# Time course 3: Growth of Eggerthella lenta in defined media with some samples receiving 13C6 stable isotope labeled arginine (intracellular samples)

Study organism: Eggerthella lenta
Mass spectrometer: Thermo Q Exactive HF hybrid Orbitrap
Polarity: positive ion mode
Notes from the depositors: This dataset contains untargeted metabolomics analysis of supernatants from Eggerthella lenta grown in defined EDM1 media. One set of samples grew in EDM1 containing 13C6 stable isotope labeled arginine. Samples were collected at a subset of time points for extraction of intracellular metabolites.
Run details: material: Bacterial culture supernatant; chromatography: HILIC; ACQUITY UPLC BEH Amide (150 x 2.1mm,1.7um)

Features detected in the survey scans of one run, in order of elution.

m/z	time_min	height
117.1387	6.27	2.2e4
160.0311	6.27	2.2e4
76.0758	6.28	1.0e5
214.1297	6.28	5.2e4
100.1122	6.29	1.4e5
158.9616	6.29	2.9e4
72.0445	6.29	2.6e4
420.3190	6.29	2.3e4
214.1447	6.30	2.5e5
70.0652	6.30	2.0e5
105.0448	6.30	1.7e5
102.1278	6.30	1.3e5
139.0503	6.30	7.9e4
198.1341	6.30	3.3e4
160.1160	6.30	2.3e4
198.1769	6.31	2.5e5
214.0637	6.31	1.8e5
196.1552	6.31	9.9e4
106.0499	6.31	6.0e4
214.0430	6.31	4.7e4
215.0763	6.31	4.1e4
132.1071	6.31	3.6e4
106.0864	6.32	1.3e5
60.0446	6.33	2.6e5
197.1680	6.33	8.4e4
214.0499	6.33	3.9e4
214.1190	6.34	1.3e5
214.0568	6.34	1.2e5
214.9771	6.34	9.2e4
214.0278	6.34	8.7e4
200.0743	6.34	5.5e4
142.9482	6.34	3.3e4
198.2359	6.34	2.6e4
73.0889	6.34	2.5e4
196.2218	6.35	5.8e4
152.0567	6.35	5.0e4
100.0785	6.35	3.4e4
562.8468	6.35	2.4e4
196.1875	6.36	6.1e4
196.1493	6.36	4.3e4
123.9645	6.36	2.3e4
214.0670	6.37	2.1e5
215.1047	6.37	1.1e5
198.1961	6.37	7.8e4
196.1190	6.37	6.7e4
270.1550	6.37	6.3e4
158.0354	6.37	5.8e4
253.1282	6.37	5.0e4
159.0266	6.37	4.4e4
86.0601	6.39	1.4e5
196.9433	6.39	2.5e4
60.0446	6.40	2.6e5
219.0481	6.40	5.8e4
78.0422	6.40	5.4e4
90.9767	6.40	3.5e4
144.0811	6.40	2.7e4
225.2052	6.40	2.3e4
70.0653	6.42	1.8e5
310.1684	6.42	3.2e4
146.0966	6.42	2.6e4
146.0600	6.42	2.6e4
172.0974	6.42	2.4e4
60.0566	6.43	2.6e5
231.1110	6.43	1.2e5
214.1329	6.43	5.2e4
218.1534	6.43	3.6e4
169.0612	6.43	2.3e4
164.1283	6.44	1.1e5
433.3322	6.44	2.8e4
194.1387	6.44	2.7e4
141.0659	6.44	2.7e4
164.9301	6.44	2.3e4
61.0399	6.45	2.7e5
198.1769	6.45	2.5e5
107.9669	6.45	1.2e5
200.0746	6.45	4.4e4
188.1289	6.45	4.4e4
196.1451	6.45	3.1e4
208.1699	6.45	3.1e4
157.0195	6.45	2.5e4
628.3844	6.45	2.4e4
100.1122	6.46	1.3e5
197.1677	6.46	8.4e4
142.0976	6.46	7.8e4
196.1836	6.46	6.9e4
119.0856	6.46	6.6e4
179.0642	6.46	3.2e4
151.0965	6.46	2.7e4
161.0264	6.46	2.6e4
73.0889	6.46	2.5e4
210.1846	6.47	3.2e4
151.1160	6.47	2.7e4
518.3183	6.47	2.2e4
214.1121	6.48	2.3e5
70.0652	6.48	2.3e5
95.0492	6.48	2.0e5
102.1278	6.48	1.3e5
73.0761	6.48	1.1e5
139.0504	6.48	7.4e4
132.1046	6.48	5.8e4
250.1777	6.48	4.3e4
213.9689	6.48	4.0e4
239.1495	6.48	3.9e4
143.0896	6.48	3.6e4
190.1433	6.48	3.0e4
188.1068	6.48	2.8e4
133.0991	6.48	2.4e4
107.0897	6.48	2.3e4
225.2053	6.48	2.3e4
214.0466	6.49	6.0e4
300.2024	6.49	2.9e4
88.0758	6.51	2.0e5
214.0570	6.51	9.2e4
227.2196	6.51	3.3e4
198.2359	6.51	2.7e4
172.0973	6.51	2.6e4
64.0159	6.52	7.7e4
214.1253	6.52	6.3e4
106.0499	6.52	4.5e4
215.0775	6.52	4.1e4
215.1508	6.52	3.7e4
223.0545	6.52	2.9e4
381.8702	6.52	2.4e4
133.0795	6.52	2.2e4
196.1595	6.53	1.9e5
263.8998	6.53	3.5e4
184.1816	6.53	3.2e4
200.1849	6.54	2.7e4
157.9907	6.54	2.3e4
88.0506	6.55	2.9e4
169.0973	6.55	2.5e4
182.9616	6.55	2.3e4
60.0559	6.56	2.2e5
100.1122	6.56	1.4e5
80.9479	6.56	1.2e5
213.9752	6.56	5.1e4
216.0737	6.56	4.9e4
121.0842	6.56	3.5e4
160.0971	6.56	2.2e4
214.0294	6.58	2.3e5
88.0758	6.58	2.1e5
196.1598	6.58	1.9e5
105.0448	6.58	1.6e5
216.0810	6.58	1.0e5
197.1679	6.58	8.2e4
214.0412	6.58	6.8e4
196.2194	6.58	5.9e4
152.0569	6.58	4.4e4
228.2328	6.58	4.0e4
159.0267	6.58	4.0e4
313.8821	6.58	3.7e4
288.1966	6.58	3.2e4
84.9597	6.58	2.3e4
166.1075	6.58	2.2e4
144.1384	6.59	2.4e4
195.1232	6.60	5.0e4
208.1812	6.60	4.3e4
198.1769	6.61	2.5e5
101.0791	6.61	9.1e4
106.0498	6.61	4.6e4
82.9449	6.61	4.3e4
164.9299	6.61	2.5e4
117.0658	6.61	2.2e4
61.0399	6.62	2.1e5
214.1292	6.62	5.6e4
186.9565	6.62	2.5e4
213.2131	6.63	1.2e5
198.1958	6.63	5.5e4
158.0201	6.63	4.4e4
213.9722	6.63	4.1e4
146.0600	6.63	3.0e4
86.0984	6.63	2.5e4
140.0821	6.64	3.0e4
196.1530	6.65	4.4e4
70.0652	6.67	2.4e5
61.0399	6.67	2.1e5
100.1122	6.67	1.6e5
74.0601	6.67	1.5e5
75.0999	6.67	1.3e5
141.0657	6.67	2.3e4
92.0370	6.68	1.4e5
78.0422	6.68	5.0e4
615.4054	6.68	3.2e4
80.0495	6.68	3.0e4
150.0551	6.68	2.3e4
196.1207	6.69	5.4e4
239.1495	6.69	3.9e4
433.3320	6.69	2.5e4
133.9304	6.69	2.3e4
198.1813	6.70	1.3e5
134.1062	6.70	2.5e4
176.1438	6.70	2.2e4
197.1674	6.71	6.3e4
196.2199	6.71	4.8e4
584.3580	6.71	2.3e4
73.0889	6.71	2.3e4
225.2050	6.71	2.2e4
214.0300	6.72	2.3e5
214.1444	6.72	2.0e5
453.7861	6.72	3.2e4
